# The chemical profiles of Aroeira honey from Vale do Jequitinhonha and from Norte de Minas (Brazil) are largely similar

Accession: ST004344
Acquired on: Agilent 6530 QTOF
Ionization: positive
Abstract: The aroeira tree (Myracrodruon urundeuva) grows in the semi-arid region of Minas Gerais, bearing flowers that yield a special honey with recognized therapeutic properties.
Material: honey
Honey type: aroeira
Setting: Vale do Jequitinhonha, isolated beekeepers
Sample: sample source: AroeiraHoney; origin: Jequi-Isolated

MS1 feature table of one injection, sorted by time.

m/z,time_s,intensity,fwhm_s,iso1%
223.062,406,8.5e2,4,-
389.180,407,3.0e3,5,20
144.102,407,9.5e2,11,-
230.175,407,9.3e2,8,-
152.981,408,1.5e3,12,-
243.940,408,9.3e2,12,-
161.096,408,8.4e2,24,-
138.090,409,9.5e2,5,-
265.025,409,1.3e3,11,-
233.138,409,9.7e2,22,-
105.035,410,1.3e3,6,-
258.124,410,1.0e3,4,-
122.055,410,8.5e2,6,-
274.119,410,1.3e3,4,-
198.933,410,1.1e3,6,-
156.077,410,9.4e2,7,-
140.958,411,1.5e3,9,-
230.129,411,1.4e3,3,-
161.065,411,1.8e3,8,-
144.105,411,1.1e3,3,-
353.302,411,1.0e3,7,-
106.972,411,8.6e2,13,-
149.061,412,1.8e3,6,-
152.904,412,2.2e3,70,-
173.107,412,2.2e3,4,-
297.243,412,1.4e3,8,-
148.076,412,1.0e3,4,-
441.804,412,9.7e2,7,-
218.109,412,9.5e2,5,-
134.062,412,9.0e2,4,-
132.045,413,2.4e3,12,-
193.930,413,1.3e3,32,-
205.098,413,9.8e2,5,-
157.077,413,8.9e2,12,-
221.092,413,1.8e3,12,-
266.139,413,1.1e3,6,-
262.107,413,9.8e2,5,-
141.003,414,1.7e3,22,-
350.123,414,1.4e3,3,-
234.114,414,1.4e3,3,-
298.129,414,2.1e3,5,-
167.035,414,1.2e3,11,-
118.064,414,1.0e3,7,-
156.927,414,9.2e2,5,-
136.076,415,2.6e3,5,-
140.958,415,1.3e3,6,-
309.123,415,9.9e2,8,-
174.052,415,9.8e2,5,-
136.986,415,8.9e2,4,-
329.172,415,2.0e3,16,-
162.128,415,1.6e3,5,-
255.269,415,1.2e3,18,-
231.084,415,1.1e3,18,-
223.065,415,1.1e3,11,-
192.067,415,9.5e2,3,-
148.039,415,8.5e2,7,-
177.104,416,1.1e3,2,-
120.907,416,1.1e3,12,-
313.121,416,1.0e3,4,-
281.119,416,9.8e2,5,-
160.112,416,9.2e2,17,-
123.117,416,1.4e3,21,-
245.076,416,1.3e3,5,-
120.046,416,8.7e2,13,-
116.932,417,2.0e3,17,-
315.157,417,1.9e3,14,-
109.102,417,1.3e3,10,-
363.115,417,9.5e2,4,-
543.183,417,2.0e3,3,-
353.304,417,1.1e3,50,-
365.110,417,8.6e2,4,-
158.061,418,2.2e3,14,-
303.144,418,1.2e3,8,-
146.060,418,2.1e3,9,-
264.126,419,1.3e3,5,-
121.086,419,9.0e2,5,-
144.102,419,8.8e2,9,-
313.177,419,8.4e2,4,-
146.062,419,2.3e3,4,-
162.131,419,1.1e3,12,-
273.185,420,1.3e3,17,-
185.109,420,1.1e3,4,-
127.039,420,9.7e2,7,-
110.069,421,1.6e3,6,-
943.993,421,1.4e3,20,-
216.124,421,9.0e2,14,-
298.243,422,8.5e2,12,-
315.155,422,1.5e3,5,-
441.299,423,1.2e3,16,-
122.055,423,1.1e3,10,-
317.115,423,1.0e3,6,-
133.065,423,9.8e2,19,-
140.956,424,1.3e3,6,-
201.125,424,8.7e2,17,-
124.961,424,1.4e3,3,-
150.110,424,9.4e2,4,-
136.078,425,1.6e3,5,-
365.114,425,1.0e3,6,-
111.044,425,9.6e2,18,-
178.123,425,8.8e2,15,-
176.072,425,8.7e2,5,-
325.273,426,9.2e2,16,-
198.932,426,9.9e2,4,-
338.341,426,8.8e2,9,-
289.157,427,1.8e3,4,-
140.952,427,9.6e2,5,-
303.148,427,1.3e3,15,-
122.053,427,9.4e2,12,-
145.122,427,8.6e2,7,-
121.029,428,3.0e3,4,-
315.158,428,2.0e3,15,-
243.119,428,1.7e3,5,-
179.072,428,1.3e3,6,-
245.080,428,1.1e3,12,-
313.178,428,9.8e2,6,-
273.181,428,9.6e2,7,-
244.942,428,2.3e3,47,-
243.122,428,1.6e3,4,-
110.070,428,1.4e3,5,-
273.186,428,1.4e3,9,-
120.908,428,1.0e3,14,-
107.050,429,1.4e3,5,-
103.054,429,1.2e3,8,-
145.075,429,1.2e3,3,-
126.966,429,1.1e3,4,-
109.029,429,8.6e2,20,-
279.160,429,1.9e3,38,-
429.238,429,1.1e3,7,-
276.124,430,2.5e3,4,-
138.963,430,2.1e3,2,-
144.081,430,9.2e2,13,-
144.103,430,8.9e2,11,-
382.148,430,1.8e3,26,36
313.175,430,9.6e2,10,-
243.941,431,9.5e2,19,-
231.085,431,9.5e2,10,-
134.894,431,1.9e3,6,-
111.043,431,1.2e3,10,-
299.114,431,1.1e3,6,-
176.071,431,1.0e3,20,-
339.102,432,1.1e3,8,-
419.314,432,1.0e3,10,-
154.975,432,9.1e2,23,-
441.294,432,8.5e2,6,-
112.956,432,1.7e3,54,-
231.083,432,9.5e2,10,-
351.077,432,8.6e2,4,-
141.959,433,1.4e3,15,-
104.010,433,8.9e2,12,-
102.129,434,1.9e3,22,-
123.117,435,1.8e3,19,-
333.106,435,1.8e3,17,-
167.035,435,1.1e3,13,-
187.152,435,9.1e2,10,-
133.928,435,1.8e3,20,-
289.094,435,1.1e3,8,-
108.080,435,9.3e2,11,-
121.029,436,1.9e3,2,-
192.102,436,1.3e3,8,-
113.059,436,1.0e3,6,-
119.049,436,9.4e2,7,-
146.096,436,8.5e2,12,-
133.053,437,1.5e3,4,-
132.103,437,1.3e3,9,-
166.086,437,1.0e3,6,-
129.104,437,1.0e3,9,-
201.129,437,9.9e2,6,-
174.149,437,8.9e2,17,-
132.045,437,8.6e2,8,-
154.087,437,1.9e3,5,-
339.106,437,1.5e3,13,-
191.120,438,1.7e3,5,-
150.113,438,1.4e3,4,-
233.136,438,1.3e3,15,-
127.040,438,1.2e3,11,-
395.181,438,8.8e2,5,-
126.967,438,8.4e2,14,-
309.122,438,8.9e2,10,-
142.086,439,1.2e3,3,-
140.959,439,1.2e3,5,-
200.093,439,8.8e2,4,-
117.058,439,2.8e3,5,-
222.024,439,1.4e3,5,-
301.191,439,1.3e3,4,-
228.040,439,1.0e3,4,-
341.264,439,9.2e2,8,-
111.045,439,9.2e2,7,-
129.052,439,9.2e2,7,-
123.060,440,2.6e3,5,-
127.073,440,1.3e3,17,-
223.063,440,1.2e3,14,-
156.924,440,8.7e2,3,-
111.060,440,3.1e3,4,-
152.981,440,1.5e3,25,-
441.299,440,1.0e3,9,-
351.078,440,9.9e2,3,-
389.177,440,8.7e2,10,-
153.092,441,1.8e3,4,-
263.127,441,1.6e3,4,-
365.106,441,1.3e3,7,-
137.064,441,1.5e3,6,-
216.980,441,1.3e3,9,-
242.150,441,1.2e3,7,-
105.036,441,1.0e3,17,-
313.122,441,9.4e2,9,-
166.959,442,1.5e3,10,-
130.028,442,9.0e2,11,-
190.087,442,1.8e3,28,-
315.158,442,1.7e3,7,36
509.175,442,1.2e3,4,34
178.089,442,1.1e3,4,-
132.004,442,9.1e2,7,-
218.934,442,8.9e2,9,-
247.111,443,9.7e2,6,-
133.926,443,1.5e3,5,-
135.045,443,1.1e3,2,-
351.083,443,1.0e3,5,-
144.102,443,9.8e2,26,-
151.029,443,9.6e2,12,-
110.976,444,2.3e3,8,-
123.100,444,1.4e3,10,-
173.110,444,1.2e3,3,-
334.139,444,1.1e3,3,-
223.066,444,8.7e2,6,-
271.208,444,8.6e2,5,-
145.076,444,8.4e2,5,-
428.182,444,2.0e3,3,-
110.070,444,1.3e3,13,-
135.080,444,9.6e2,12,-
167.034,444,8.7e2,5,-
185.111,445,1.5e3,22,-
129.102,445,1.2e3,19,-
393.298,446,2.1e3,65,-
109.944,446,1.4e3,5,-
135.057,446,1.1e3,5,-
130.088,446,1.1e3,3,-
108.080,446,9.8e2,11,-
102.945,446,8.8e2,45,-
149.057,446,2.3e3,3,-
414.271,446,1.6e3,37,-
317.116,446,9.8e2,5,-
124.039,446,8.8e2,11,-
244.943,447,2.1e3,54,-
133.065,447,1.4e3,9,-
301.196,447,1.4e3,5,-
137.964,447,1.3e3,8,-
105.068,447,8.4e2,4,-
154.051,447,1.8e3,3,-
395.181,447,1.2e3,4,-
261.131,447,1.1e3,13,-
161.094,447,1.1e3,7,-
313.123,447,9.3e2,3,-
159.068,448,1.1e3,4,-
123.052,448,9.2e2,4,-
176.107,448,2.6e3,4,-
114.065,448,1.0e3,4,-
258.171,449,2.1e3,12,-
234.149,449,1.5e3,45,-
160.113,449,8.9e2,18,-
149.060,449,2.0e3,7,-
122.968,449,1.7e3,10,-
315.160,450,1.3e3,5,-
322.128,450,1.7e3,5,-
341.145,450,1.1e3,5,-
135.045,450,9.8e2,12,-
141.958,451,1.2e3,8,-
265.023,451,1.2e3,7,-
300.183,451,1.1e3,4,-
351.081,451,1.0e3,4,-
160.111,451,9.1e2,5,-
193.931,452,1.1e3,29,-
313.128,453,2.4e3,7,-
146.062,453,1.4e3,7,-
122.055,453,1.3e3,26,-
113.061,453,1.0e3,4,-
220.134,453,1.8e3,6,-
134.942,453,1.2e3,23,-
365.105,453,1.2e3,12,-
373.186,454,3.2e3,4,29
111.045,454,1.3e3,9,-
190.087,454,1.7e3,8,-
137.060,454,1.5e3,4,-
310.096,454,1.4e3,9,-
313.178,455,1.0e3,10,-
152.056,455,8.6e2,4,-
136.077,455,2.0e3,5,-
367.100,455,1.6e3,8,-
502.194,455,1.3e3,4,-
127.039,455,1.3e3,26,-
245.078,455,8.6e2,7,-
112.997,456,1.0e3,8,-
132.103,456,9.0e2,12,-
179.069,456,8.9e2,4,-
201.123,456,9.2e2,5,-
126.948,456,9.1e2,4,-
123.100,457,1.6e3,26,-
124.041,457,1.1e3,10,-
265.027,457,1.0e3,9,-
170.996,457,1.0e3,27,-
241.944,458,2.6e3,135,-
227.128,458,1.1e3,5,-
119.089,458,8.9e2,5,-
167.034,458,1.1e3,21,-
136.986,458,8.9e2,14,-
121.030,459,3.0e3,9,-
291.135,459,2.4e3,3,-
109.945,459,9.8e2,5,-
105.034,459,9.6e2,16,-
271.207,459,8.9e2,4,-
150.111,460,1.4e3,7,-
398.185,460,1.3e3,3,-
104.107,461,9.0e2,10,-
165.103,461,2.0e3,4,-
158.154,461,1.0e3,5,-
341.265,462,1.2e3,8,-
162.093,462,1.1e3,13,-
233.139,462,8.5e2,13,-
137.061,462,1.9e3,3,-
208.097,462,1.1e3,10,-
402.115,462,9.5e2,7,-
367.101,463,2.1e3,9,-
166.959,463,1.3e3,27,-
140.957,463,1.1e3,32,-
196.097,463,1.6e3,11,-
175.086,463,1.2e3,14,-
313.123,463,1.1e3,5,-
312.145,464,2.2e3,9,-
129.103,464,1.7e3,7,-
239.148,464,1.3e3,6,-
309.124,464,8.9e2,3,-
427.161,464,8.9e2,2,-
238.144,464,1.3e3,4,-
111.047,464,9.5e2,5,-
294.135,465,3.0e3,10,28
162.055,465,2.0e3,5,-
287.064,465,1.1e3,3,-
219.077,465,1.0e3,5,-
365.108,465,1.0e3,10,-
216.979,465,8.8e2,5,-
529.157,465,2.2e3,4,-
277.099,465,1.3e3,8,-
529.153,466,2.3e3,4,-
290.161,466,2.2e3,9,-
146.061,466,1.4e3,7,-
309.099,466,1.1e3,7,-
317.115,466,8.9e2,8,-
152.978,467,1.4e3,6,-
154.975,467,1.2e3,11,-
108.082,467,1.1e3,6,-
367.146,467,9.8e2,4,-
174.991,467,8.7e2,7,-
247.108,468,1.8e3,5,-
109.944,468,1.1e3,2,-
160.112,468,8.7e2,14,-
303.146,468,1.3e3,7,-
245.077,468,1.2e3,7,-
124.038,468,1.2e3,5,-
338.342,468,9.1e2,19,-
112.999,468,8.8e2,11,-
105.034,469,1.0e3,10,-
261.049,469,9.9e2,5,-
414.268,469,1.4e3,4,-
308.172,469,8.8e2,6,-
310.129,470,1.2e3,10,-
253.109,470,8.7e2,5,-
277.096,470,8.6e2,4,-
261.044,470,8.6e2,8,-
123.118,470,1.3e3,7,-
382.147,471,1.5e3,18,-
137.965,471,1.3e3,4,-
313.121,471,9.0e2,3,-
185.110,471,8.8e2,3,-
227.126,471,3.1e3,4,-
414.273,471,1.2e3,3,-
441.297,471,9.4e2,20,-
924.004,471,8.4e2,4,-
157.076,472,2.9e3,4,-
149.060,472,1.5e3,4,-
363.115,472,1.1e3,17,-
273.187,472,1.6e3,10,-
367.102,472,1.1e3,3,-
311.137,473,1.0e3,10,-
134.944,473,9.9e2,10,-
255.268,473,9.4e2,10,-
313.125,473,1.0e3,6,-
138.962,473,8.6e2,6,-
127.073,474,1.4e3,7,-
303.147,474,1.2e3,6,-
309.121,474,1.1e3,15,-
429.242,474,1.0e3,6,-
127.042,474,8.6e2,5,-
144.102,474,1.2e3,14,-
334.105,474,1.0e3,4,-
234.150,475,1.4e3,13,-
275.111,475,2.4e3,11,-
140.956,475,1.5e3,12,-
291.142,475,9.3e2,5,-
233.136,475,8.4e2,3,-
327.135,476,2.5e3,5,-
289.119,476,2.1e3,4,-
